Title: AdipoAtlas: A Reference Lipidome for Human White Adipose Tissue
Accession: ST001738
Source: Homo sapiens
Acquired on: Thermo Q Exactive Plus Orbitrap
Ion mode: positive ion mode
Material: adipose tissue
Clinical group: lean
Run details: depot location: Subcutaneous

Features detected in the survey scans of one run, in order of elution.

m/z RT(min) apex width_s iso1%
159.011 8.52 8.4e5 5 8
758.562 8.54 6.1e5 8 47
364.342 8.56 1.7e6 10 22
325.211 8.56 1.1e6 8 -
347.315 8.56 7.5e5 9 -
223.096 8.56 6.7e5 50 -
100.076 8.57 5.9e6 4 -
546.353 8.60 4.1e6 10 30
393.199 8.60 1.3e6 11 -
387.182 8.60 8.8e5 12 -
100.076 8.61 5.7e6 4 -
146.980 8.61 4.5e6 10 -
159.011 8.61 8.1e5 6 -
353.266 8.62 4.8e6 10 21
100.076 8.65 5.8e6 5 -
303.289 8.65 2.0e6 9 -
282.279 8.65 1.7e6 12 -
149.023 8.65 1.5e6 74 -
714.536 8.65 6.2e5 9 41
550.387 8.65 6.1e5 15 38
320.316 8.68 1.5e6 9 19
308.295 8.68 8.5e5 9 25
670.510 8.68 6.9e5 9 33
103.956 8.69 1.4e6 13 -
141.000 8.70 3.2e6 13 -
214.084 8.71 9.5e5 8 -
506.457 8.72 1.9e6 10 32
146.980 8.74 4.6e6 4 -
104.107 8.74 3.5e6 25 -
758.483 8.74 1.1e6 9 46
386.326 8.76 2.5e6 10 21
214.084 8.76 8.8e5 4 -
363.253 8.77 6.2e5 22 27
626.483 8.79 7.5e5 9 42
214.084 8.81 8.8e5 13 -
395.256 8.84 1.9e6 12 -
357.300 8.86 2.2e6 8 21
374.326 8.87 1.8e6 8 -
382.292 8.87 6.4e5 10 24
339.289 8.87 5.0e5 9 26
582.457 8.88 1.2e6 7 37
100.076 8.90 5.9e6 14 -
146.980 8.93 4.7e6 22 -
102.092 8.93 3.2e6 13 -
141.000 8.95 3.2e6 15 -
538.431 8.99 1.4e6 9 33
540.426 9.02 9.7e5 9 24
103.956 9.04 1.3e6 23 -
159.011 9.04 8.5e5 7 -
220.934 9.05 9.8e5 45 -
214.095 9.08 7.8e5 9 -
494.405 9.10 2.2e6 9 25
579.426 9.10 5.4e5 8 71
219.174 9.11 5.4e5 15 22
557.413 9.13 6.1e5 9 -
141.000 9.13 3.3e6 14 -
214.084 9.13 8.1e5 10 -
229.143 9.17 1.2e6 8 14
564.447 9.17 5.9e5 8 29
379.224 9.18 7.8e5 8 22
341.269 9.19 4.2e6 8 23
146.980 9.19 4.1e6 4 -
363.250 9.19 3.2e6 8 22
450.379 9.19 2.5e6 9 27
117.018 9.19 1.3e6 8 -
214.085 9.20 8.7e5 13 -
146.980 9.22 4.6e6 4 -
535.400 9.24 8.0e5 8 65
214.095 9.25 9.7e5 31 -
468.441 9.28 9.3e5 10 46
520.421 9.28 6.7e5 10 45
146.980 9.29 4.4e6 4 -
421.327 9.29 1.1e6 13 -
513.387 9.29 8.2e5 9 57
103.956 9.30 1.5e6 3 -
382.354 9.30 1.1e6 5 -
214.085 9.30 1.1e6 7 -
364.357 9.31 1.2e6 9 28
334.310 9.32 2.6e6 12 25
420.323 9.32 4.3e6 12 -
785.710 9.32 3.0e6 8 57
374.326 9.32 1.0e6 9 20
214.085 9.32 8.0e5 2 -
228.196 9.33 1.3e6 10 14
763.728 9.33 5.6e5 8 55
159.011 9.34 9.5e5 39 -
389.326 9.34 6.3e5 9 27
357.300 9.35 5.2e5 9 24
787.716 9.35 5.1e5 8 23
384.374 9.36 5.8e6 9 9
266.284 9.36 1.6e6 10 -
382.355 9.36 1.1e6 7 25
213.185 9.36 9.7e5 9 -
116.107 9.36 6.7e5 9 -
214.084 9.37 9.7e5 13 -
476.394 9.37 8.1e5 9 33
158.964 9.37 5.6e5 48 -
491.374 9.38 8.2e5 9 23
146.980 9.38 4.4e6 7 -
508.376 9.38 5.5e5 17 32
469.360 9.39 7.2e5 4 -
118.065 9.41 2.2e6 49 -
103.956 9.41 1.5e6 14 -
214.094 9.41 7.1e5 20 -
223.096 9.41 6.6e5 32 -
492.441 9.41 5.8e5 9 37
663.781 9.42 7.3e5 13 -
446.376 9.43 9.5e5 11 31
464.410 9.43 5.7e5 8 38
504.381 9.43 5.3e5 8 47
283.263 9.43 5.2e5 19 -
468.357 9.44 2.3e6 10 -
362.326 9.44 1.1e6 10 25
356.909 9.44 5.5e5 70 -
345.300 9.44 1.2e6 9 28
367.282 9.45 1.5e6 9 22
664.115 9.46 7.9e5 12 -
141.000 9.47 3.3e6 25 -
469.365 9.47 1.9e6 9 39
485.339 9.47 1.3e6 9 32
100.076 9.48 5.5e6 2 -
432.368 9.48 7.4e5 10 25
649.105 9.49 1.0e6 16 -
649.774 9.49 6.2e5 11 -
459.344 9.49 5.1e5 13 -
447.348 9.50 6.1e5 9 50
149.023 9.51 1.4e6 31 -
146.980 9.52 4.5e6 10 -
649.440 9.52 1.1e6 12 -
480.426 9.52 6.7e5 8 27
216.923 9.53 6.9e5 80 -
288.922 9.54 1.5e6 59 -
223.133 9.56 3.0e6 9 14
270.279 9.57 1.3e6 10 19
634.764 9.57 1.3e6 16 -
634.430 9.60 1.3e6 14 -
226.951 9.62 2.0e6 83 -
379.318 9.62 8.9e5 9 -
635.099 9.62 7.8e5 16 -
220.934 9.63 1.0e6 36 -
393.297 9.63 6.0e5 9 27
284.295 9.65 5.3e6 15 20
214.084 9.66 9.6e5 8 -
146.980 9.67 4.5e6 9 -
103.956 9.67 1.4e6 12 -
619.754 9.68 1.8e6 12 97
605.748 9.68 1.0e6 13 -
605.079 9.70 2.0e6 13 93
214.095 9.73 1.0e6 14 -
214.084 9.76 9.9e5 6 -
141.000 9.76 3.4e6 10 -
103.956 9.78 1.4e6 11 -
876.588 9.81 6.9e5 13 88
590.404 9.82 2.0e6 15 93
854.575 9.82 1.0e6 15 -
401.341 9.83 9.0e5 10 36
453.295 9.83 5.5e5 9 32
328.321 9.83 1.4e6 10 -
431.313 9.83 1.2e6 10 24
436.400 9.84 7.1e5 9 27
337.271 9.85 5.5e5 10 20
100.076 9.86 5.8e6 3 -
214.084 9.86 1.0e6 17 -
575.728 9.88 1.6e6 15 95
855.077 9.89 9.3e5 16 56
561.053 9.91 1.2e6 14 80
223.133 9.91 8.3e5 10 18
159.011 9.92 1.0e6 10 -
833.565 9.93 7.0e5 15 16
100.076 9.94 5.9e6 5 -
223.096 9.94 7.2e5 3 -
146.980 9.95 4.4e6 20 -
410.301 9.96 2.1e6 9 26
832.562 9.96 1.6e6 15 -
363.287 9.96 5.5e5 10 25
339.287 9.96 1.7e6 9 22
223.096 9.96 6.2e5 4 -
811.051 9.98 2.0e6 16 -
833.064 9.98 1.5e6 16 20
431.169 10.02 7.2e5 8 20
158.964 10.02 6.4e5 43 -
546.378 10.02 5.9e5 15 -
810.549 10.02 1.9e6 16 51
365.303 10.02 1.7e6 8 25
149.023 10.02 1.4e6 10 -
437.320 10.04 6.4e5 9 17
159.011 10.06 1.1e6 9 -
436.317 10.07 2.2e6 9 -
214.084 10.07 1.0e6 11 -
789.539 10.08 1.1e6 13 -
788.536 10.12 2.4e6 15 81
159.011 10.12 9.2e5 2 -
146.980 10.13 3.9e6 4 -
444.388 10.13 5.7e5 7 -
909.783 10.14 3.0e6 7 60
483.364 10.15 1.6e6 10 -
426.394 10.15 7.0e5 8 33
444.421 10.15 5.9e5 5 31
482.360 10.17 5.4e6 10 -
534.374 10.17 3.7e6 10 28
